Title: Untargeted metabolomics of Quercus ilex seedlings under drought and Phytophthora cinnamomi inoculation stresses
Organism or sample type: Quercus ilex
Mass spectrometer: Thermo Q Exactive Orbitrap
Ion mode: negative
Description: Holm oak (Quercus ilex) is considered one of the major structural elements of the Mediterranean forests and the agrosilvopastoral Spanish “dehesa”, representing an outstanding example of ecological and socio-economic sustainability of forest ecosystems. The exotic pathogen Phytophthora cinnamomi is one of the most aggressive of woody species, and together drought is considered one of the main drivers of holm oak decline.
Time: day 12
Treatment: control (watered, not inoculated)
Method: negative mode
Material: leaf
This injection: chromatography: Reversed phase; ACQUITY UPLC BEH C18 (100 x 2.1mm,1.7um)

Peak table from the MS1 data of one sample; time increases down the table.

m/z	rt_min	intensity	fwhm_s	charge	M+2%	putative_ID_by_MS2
499.1796	6.49	1.2e7	4	1	-
417.2127	6.49	1.1e7	4	1	3
485.2001	6.49	7.5e6	5	1	-
377.1814	6.50	2.4e7	6	1	3	C17H29O9-
539.2338	6.50	5.7e6	5	1	-
468.2322	6.50	5.2e6	3	1	-
493.2288	6.50	5.2e6	5	1	-
723.5034	6.52	2.9e8	4	1	10
791.4895	6.52	2.8e7	4	1	11
445.1687	6.52	1.5e7	5	1	3	C18H30NaO11-
775.4734	6.52	1.1e7	4	1	10
80.3916	6.52	7.3e6	3	-	-
497.2237	6.52	6.1e6	4	1	-
713.4732	6.53	1.3e7	5	1	33
809.4478	6.53	6.3e6	5	1	18
183.1024	6.54	4.1e7	4	1	-	C10H15O3-
588.2374	6.54	7.8e6	5	1	-
287.1498	6.56	2.6e7	4	1	1	C14H23O6-
489.1035	6.57	7.5e6	4	1	6
645.2759	6.57	5.3e6	4	1	-	C30H45O15-
421.2805	6.60	9.9e6	4	1	-	C21H41O8-
489.2679	6.60	5.7e6	4	1	-	C22H42NaO10-
487.1455	6.63	1.2e7	3	1	5	C21H27O13-
511.2388	6.63	6.0e6	5	1	-	C22H39O13-
507.2440	6.64	8.4e6	4	1	-	C23H39O12-
585.2338	6.67	1.8e7	4	1	-
449.2026	6.67	7.4e6	4	1	-
130.9440	6.67	5.6e6	9	-	-
384.9349	6.67	5.0e6	15	-	-
489.1037	6.68	1.1e7	3	1	6
431.1919	6.68	8.7e6	4	1	-
513.1970	6.68	6.9e6	4	1	-
505.2080	6.70	1.7e7	3	1	5	C26H33O10-
347.1707	6.70	1.2e7	4	1	-	C16H27O8-
521.2232	6.70	5.6e6	3	1	26	C23H37O13-
393.1764	6.71	6.4e6	4	1	-	C17H29O10-
199.0975	6.72	3.6e7	3	1	-	C10H15O4-
497.1662	6.72	1.9e7	3	1	-	C23H29O12-
155.1076	6.72	1.4e7	3	1	-
130.9440	6.72	6.0e6	6	-	-
221.0793	6.72	5.4e6	3	1	-	C10H14NaO4-
243.1235	6.74	7.8e6	4	1	-	C12H19O5-
509.2232	6.75	5.2e6	5	1	-	C22H37O13-
577.2860	6.75	4.9e6	4	1	-
517.1921	6.76	3.3e7	4	1	-	C23H33O13-
585.1796	6.76	7.5e6	3	1	-	C24H34NaO15-
417.1763	6.76	6.4e6	4	1	-	C19H29O10-
511.2390	6.78	1.0e7	4	1	14	C22H39O13-
491.2835	6.79	6.1e6	4	1	4
836.5881	6.80	1.5e8	3	1	14
904.5736	6.80	1.1e7	4	1	16
461.1638	6.80	8.0e6	3	1	-
445.1688	6.80	6.1e6	4	1	-
826.5575	6.80	5.8e6	6	1	45
888.5574	6.80	5.1e6	4	1	15
185.1181	6.82	8.3e6	4	1	-
463.2182	6.82	6.0e6	5	1	6
521.2597	6.83	1.5e7	3	1	5	C24H41O12-
585.2333	6.86	5.9e6	3	1	-
477.2338	6.86	5.3e6	4	1	-	C22H37O11-
431.1919	6.87	6.8e6	6	1	-	C20H31O10-
509.2232	6.89	1.1e7	4	1	-	C22H37O13-
130.9440	6.90	6.7e6	6	-	-
505.1927	6.91	3.6e7	4	1	5	C22H33O13-
419.1920	6.91	8.5e6	4	1	-	C19H31O10-
573.1793	6.91	6.0e6	4	1	-	C23H34NaO15-
100.9335	6.93	1.1e7	13	-	-
481.2076	6.94	1.0e7	4	1	-	C24H33O10-
495.1869	6.94	8.6e6	3	1	-	C24H31O11-
495.1503	6.95	1.0e7	3	1	-	C23H27O12-
377.1813	6.97	9.2e6	4	1	3	C17H29O9-
509.2234	6.98	6.1e6	6	1	-
481.2287	7.01	1.2e7	4	1	5	C21H37O12-
949.6702	7.02	3.3e7	4	1	19
491.2835	7.02	6.7e6	7	1	6
423.2961	7.02	5.8e6	8	1	3	C21H43O8-
479.1919	7.04	1.1e7	4	1	-	C24H31O10-
507.2077	7.04	6.0e6	5	1	-	C22H35O13-
567.2441	7.04	5.8e6	3	1	-
521.2020	7.05	1.5e7	4	1	-
567.2077	7.05	8.5e6	4	1	7	C27H35O13-
569.2598	7.08	2.3e7	4	1	6
481.1713	7.11	2.8e7	3	1	5	C23H29O11-
491.1921	7.11	1.2e7	4	1	-
519.2076	7.11	9.8e6	6	1	-	C23H35O13-
267.1236	7.11	9.0e6	4	1	-
477.1975	7.15	1.2e7	4	1	7	C21H33O12-
130.9440	7.16	7.1e6	9	-	-
511.2178	7.17	9.5e6	5	1	-	C25H35O11-
477.2338	7.17	5.9e6	7	1	5	C22H37O11-
543.2078	7.19	8.1e6	3	1	-
507.2075	7.20	7.5e6	4	1	12
523.2389	7.20	5.0e6	3	1	-	C23H39O13-
589.2497	7.23	7.2e6	7	1	7
164.9568	7.23	5.3e6	32	-	-
491.2132	7.26	1.6e7	7	1	9	C22H35O12-
545.2223	7.26	5.1e6	4	1	-
629.1867	7.27	1.1e7	4	1	-
493.2291	7.30	3.9e7	4	1	4	C22H37O12-
561.2160	7.30	8.1e6	5	1	-	C23H38NaO14-
384.9348	7.30	7.2e6	20	1	-
521.2023	7.30	5.6e6	4	1	-
100.9335	7.32	1.3e7	19	-	-
130.9440	7.32	7.5e6	7	-	-
595.2754	7.35	2.6e7	4	1	-	C30H43O12-
625.2859	7.35	9.0e6	3	1	9	C31H45O13-
507.2077	7.37	6.1e8	4	1	5
575.1954	7.37	9.2e7	4	1	6
559.1789	7.37	1.8e7	5	1	5
497.1793	7.37	1.1e7	4	1	35
593.1536	7.37	7.8e6	4	1	11
505.2079	7.38	6.5e6	4	1	-
535.2183	7.38	5.4e6	4	1	10	C27H35O11-
491.2133	7.39	3.5e7	5	1	-	C22H35O12-
559.2003	7.39	1.5e7	5	1	-
100.9334	7.39	1.3e7	7	-	-
597.2910	7.41	5.0e6	3	1	-
96.9695	7.42	1.5e7	6	-	-
461.2025	7.45	8.3e6	4	1	5	C21H33O11-
493.2293	7.46	1.5e8	4	1	5	C22H37O12-
561.2159	7.46	4.5e7	4	1	6	C23H38NaO14-
447.2222	7.46	9.8e6	4	1	4	C21H35O10-
545.1998	7.46	5.2e6	4	1	-
269.1392	7.47	7.6e6	4	1	-	C14H21O5-
633.3484	7.49	6.4e6	3	1	-
185.1181	7.50	1.6e8	3	1	-	C10H17O3-
253.1055	7.50	1.8e7	4	1	-
537.2336	7.50	1.1e7	4	1	6
567.2441	7.50	8.7e6	4	1	-
321.0927	7.50	7.6e6	4	1	-
509.2386	7.50	6.5e6	4	1	-	C26H37O10-
521.2234	7.57	2.8e7	4	1	4
539.2496	7.57	6.9e6	4	1	6
589.2108	7.58	6.9e6	5	1	10	C24H38NaO15-
505.2289	7.60	1.2e7	4	1	-	C23H37O12-
613.1919	7.60	1.1e7	4	1	7
635.1401	7.60	7.3e6	4	1	10
493.2293	7.62	5.8e7	4	1	5	C22H37O12-
561.2159	7.62	1.1e7	4	1	5	C23H38NaO14-
507.2440	7.68	8.4e6	7	1	-	C23H39O12-
375.1659	7.69	5.5e7	4	1	3
443.1531	7.69	1.3e7	4	1	-
509.2229	7.69	7.8e6	6	1	11	C22H37O13-
493.2292	7.75	1.4e8	4	1	5
561.2159	7.75	3.2e7	3	1	-	C23H38NaO14-
447.2226	7.75	9.4e6	3	1	-
483.1867	7.75	6.7e6	3	1	19	C23H31O11-
545.1998	7.75	6.2e6	3	1	5
130.9440	7.77	1.1e7	32	1	-
405.2853	7.77	6.6e6	5	1	-
473.2727	7.77	5.7e6	4	1	-
269.1756	7.79	6.0e6	3	1	-
361.1865	7.80	2.2e7	4	1	3
445.2439	7.80	7.1e6	4	1	-
615.3016	7.81	1.1e7	4	1	6	C30H47O13-
461.2390	7.83	6.6e6	4	1	-	C22H37O10-
507.2440	7.91	1.7e7	4	1	5	C23H39O12-
130.9440	7.91	1.0e7	3	1	-
517.2283	7.94	6.2e6	4	1	-	C24H37O12-
445.2440	7.96	7.4e6	4	1	4
407.3011	7.98	1.9e7	5	1	4
130.9440	7.98	1.1e7	9	1	-
475.2884	7.98	7.8e6	5	1	5
227.1288	8.04	4.9e7	3	1	-
249.1105	8.04	7.6e6	3	1	-
601.3224	8.07	1.5e7	5	1	8
242.1760	8.07	9.2e6	3	1	-	C13H24NO3-
549.2546	8.07	8.1e6	5	1	7
327.2173	8.07	7.5e6	5	1	2	FA 18:2;O3, C18H32O5 [M-H]-
511.2541	8.08	6.6e6	6	1	8	C26H39O10-
520.9093	8.17	5.2e6	79	1	-
130.9440	8.19	1.1e7	7	-	-
543.2806	8.22	8.7e6	5	1	6
781.1769	8.23	8.8e6	6	1	12
130.9440	8.32	1.1e7	8	-	-
331.2487	8.34	1.1e7	4	1	-	C18H35O5-
695.4007	8.37	3.1e7	4	1	11
763.3881	8.37	1.0e7	4	1	12
329.2330	8.37	6.1e6	4	1	-
130.9440	8.53	1.2e7	19	-	-
100.9335	8.55	2.2e7	15	-	-
551.3432	8.57	5.7e6	4	1	-	C27H51O11-
823.1877	8.62	1.8e7	3	1	14
391.3063	8.70	1.2e7	5	1	3
100.9335	8.71	2.3e7	13	-	-
823.1877	8.76	1.6e7	4	1	13
113.9887	8.78	7.9e6	169	-	-
389.2906	8.86	6.8e6	6	1	-
100.9335	8.90	2.6e7	17	-	-
130.9440	8.90	1.6e7	18	-	-
110.9757	8.90	5.2e6	9	-	-
116.9284	8.91	2.2e7	217	-	-
113.9887	8.91	8.2e6	11	-	-
841.4588	8.98	2.4e7	3	1	15
909.4462	8.98	5.4e6	3	1	17
248.9602	9.06	1.1e8	168	1	-	C4F6NaO4-
841.4589	9.06	2.4e7	4	1	15
394.2958	9.06	6.3e6	3	1	4
166.9935	9.06	6.1e6	159	-	-
909.4462	9.06	5.7e6	4	1	15
